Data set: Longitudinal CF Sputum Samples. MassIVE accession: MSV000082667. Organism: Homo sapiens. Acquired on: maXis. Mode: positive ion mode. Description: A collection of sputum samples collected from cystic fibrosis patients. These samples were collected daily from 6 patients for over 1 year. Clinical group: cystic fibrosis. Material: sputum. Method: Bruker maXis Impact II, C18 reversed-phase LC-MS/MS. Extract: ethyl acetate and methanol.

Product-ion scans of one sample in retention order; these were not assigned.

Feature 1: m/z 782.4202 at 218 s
(215.138, 12),(674.347, 23)
(723.877, 20),(774.408, 12)
(778.927, 20),(779.378, 16)
(779.902, 18),(780.378, 39)
(780.904, 14),(782.419, 100)

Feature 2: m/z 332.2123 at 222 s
(86.095, 15),(110.071, 38)
(166.060, 31),(181.105, 19)
(207.122, 18),(209.101, 31)
(235.118, 100),(236.121, 12)
(304.173, 13),(306.154, 26)

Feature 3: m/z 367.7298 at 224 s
(86.098, 23),(110.071, 25)
(120.081, 15),(157.132, 38)
(207.121, 13),(209.103, 16)
(235.117, 100),(236.120, 16)
(306.155, 22),(355.279, 21)

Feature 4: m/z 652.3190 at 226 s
(202.082, 44),(229.154, 39)
(303.131, 40),(386.163, 42)
(629.335, 100),(629.832, 84)
(646.314, 44),(646.649, 54)
(646.983, 39),(652.314, 79)

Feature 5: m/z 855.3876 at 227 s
(350.131, 15),(368.148, 18)
(531.213, 22),(532.215, 15)
(736.344, 23),(736.841, 12)
(741.344, 40),(742.353, 16)
(765.351, 12),(855.389, 100)

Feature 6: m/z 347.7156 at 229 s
(86.096, 16),(110.071, 41)
(178.134, 21),(223.154, 64)
(224.157, 15),(251.150, 100)
(252.151, 11),(268.175, 10)
(302.162, 18),(344.171, 27)

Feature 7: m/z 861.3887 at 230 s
(528.296, 10),(544.324, 8)
(600.294, 8),(675.295, 10)
(746.337, 9),(857.434, 9)
(857.462, 9),(858.437, 18)
(859.439, 23),(861.390, 100)

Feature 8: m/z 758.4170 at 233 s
(185.165, 18),(187.108, 100)
(188.109, 12),(213.158, 19)
(288.156, 23),(665.366, 25)
(665.867, 11),(749.412, 15)
(756.397, 18),(758.412, 34)

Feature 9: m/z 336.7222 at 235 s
(86.097, 14),(120.083, 15)
(169.110, 19),(197.101, 23)
(214.130, 33),(282.190, 17)
(299.217, 100),(300.224, 17)
(326.230, 19),(327.215, 25)

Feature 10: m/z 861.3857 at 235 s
(336.136, 4),(465.196, 5)
(575.234, 4),(630.785, 9)
(631.300, 7),(858.445, 7)
(858.489, 5),(859.418, 5)
(859.448, 5),(861.386, 100)

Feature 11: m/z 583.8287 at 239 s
(189.124, 52),(200.103, 47)
(215.138, 51),(229.152, 100)
(325.185, 40),(398.236, 40)
(453.243, 62),(526.299, 75)
(581.330, 55),(581.998, 43)

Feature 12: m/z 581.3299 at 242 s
(129.102, 27),(186.123, 10)
(201.125, 12),(226.118, 22)
(227.119, 8),(233.149, 24)
(386.174, 8),(517.332, 9)
(575.654, 14),(581.328, 100)

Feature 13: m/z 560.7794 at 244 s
(132.101, 29),(136.075, 22)
(201.122, 21),(223.107, 100)
(231.169, 31),(251.102, 56)
(299.171, 18),(380.145, 71)
(398.165, 60),(493.228, 25)

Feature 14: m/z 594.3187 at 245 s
(86.097, 28),(120.082, 29)
(136.075, 29),(215.137, 29)
(229.117, 33),(229.153, 31)
(263.139, 27),(316.151, 35)
(591.001, 49),(594.320, 100)

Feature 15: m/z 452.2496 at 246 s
(86.097, 33),(120.080, 32)
(173.128, 100),(212.137, 43)
(229.152, 64),(230.074, 35)
(255.143, 32),(302.168, 30)
(343.162, 38),(402.211, 39)

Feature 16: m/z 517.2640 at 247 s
(120.081, 40),(132.101, 52)
(136.075, 48),(171.113, 49)
(215.139, 100),(233.149, 52)
(265.117, 38),(287.133, 34)
(293.111, 63),(398.169, 64)

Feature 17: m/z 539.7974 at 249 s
(120.081, 16),(173.129, 14)
(189.124, 18),(212.102, 27)
(263.139, 31),(297.155, 100)
(325.150, 76),(325.187, 31)
(438.233, 15),(453.245, 27)

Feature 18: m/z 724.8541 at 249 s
(166.087, 39),(187.144, 85)
(215.137, 35),(229.153, 47)
(279.172, 43),(316.149, 60)
(585.772, 100),(586.277, 45)
(642.806, 47),(724.855, 34)

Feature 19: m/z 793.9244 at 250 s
(243.129, 28),(302.135, 25)
(505.224, 39),(530.312, 34)
(659.346, 28),(662.307, 27)
(677.375, 27),(790.445, 100)
(791.447, 53),(792.403, 40)

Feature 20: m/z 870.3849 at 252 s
(246.089, 34),(279.132, 100)
(373.189, 32),(458.238, 32)
(498.196, 29),(544.275, 27)
(557.302, 53),(558.305, 37)
(618.275, 35),(870.386, 88)

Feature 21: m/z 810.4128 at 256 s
(243.167, 49),(245.181, 24)
(415.253, 96),(416.259, 25)
(562.316, 26),(742.368, 24)
(742.869, 50),(808.437, 24)
(808.898, 25),(810.408, 100)

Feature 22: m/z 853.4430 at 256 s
(187.142, 38),(215.140, 34)
(315.167, 34),(471.273, 33)
(612.293, 48),(849.464, 55)
(850.472, 54),(850.879, 33)
(851.466, 45),(853.439, 100)

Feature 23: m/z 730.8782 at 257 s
(202.079, 24),(259.104, 44)
(344.192, 23),(372.187, 33)
(415.254, 100),(504.278, 25)
(562.317, 28),(571.341, 26)
(597.336, 29),(730.882, 78)

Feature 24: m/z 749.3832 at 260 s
(185.092, 29),(229.153, 55)
(348.157, 19),(486.254, 24)
(614.333, 23),(745.417, 50)
(746.357, 19),(746.423, 100)
(747.432, 41),(749.380, 97)

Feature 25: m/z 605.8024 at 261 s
(120.081, 100),(166.087, 79)
(187.142, 30),(229.151, 37)
(263.140, 56),(279.170, 35)
(428.282, 39),(440.283, 28)
(539.243, 37),(591.345, 30)

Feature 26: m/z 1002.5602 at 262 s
(315.166, 20),(486.267, 31)
(669.335, 26),(782.422, 66)
(783.419, 29),(801.438, 29)
(816.479, 21),(895.513, 23)
(913.510, 30),(1002.564, 100)

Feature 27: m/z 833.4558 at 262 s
(215.137, 100),(486.252, 34)
(584.819, 49),(585.325, 42)
(585.828, 34),(614.844, 34)
(615.344, 36),(665.370, 62)
(800.424, 34),(831.436, 63)

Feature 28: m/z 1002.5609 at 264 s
(373.187, 26),(486.270, 21)
(517.298, 20),(669.331, 19)
(687.345, 23),(782.419, 51)
(783.420, 24),(800.424, 28)
(913.509, 33),(1002.559, 100)

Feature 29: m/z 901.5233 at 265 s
(415.220, 59),(416.217, 16)
(500.306, 22),(510.289, 17)
(528.302, 77),(529.302, 25)
(623.371, 17),(641.386, 47)
(770.429, 52),(901.523, 100)

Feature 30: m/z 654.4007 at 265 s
(159.090, 26),(166.083, 25)
(201.124, 22),(229.117, 75)
(229.155, 28),(342.201, 100)
(343.207, 27),(441.265, 37)
(511.265, 21),(548.789, 23)
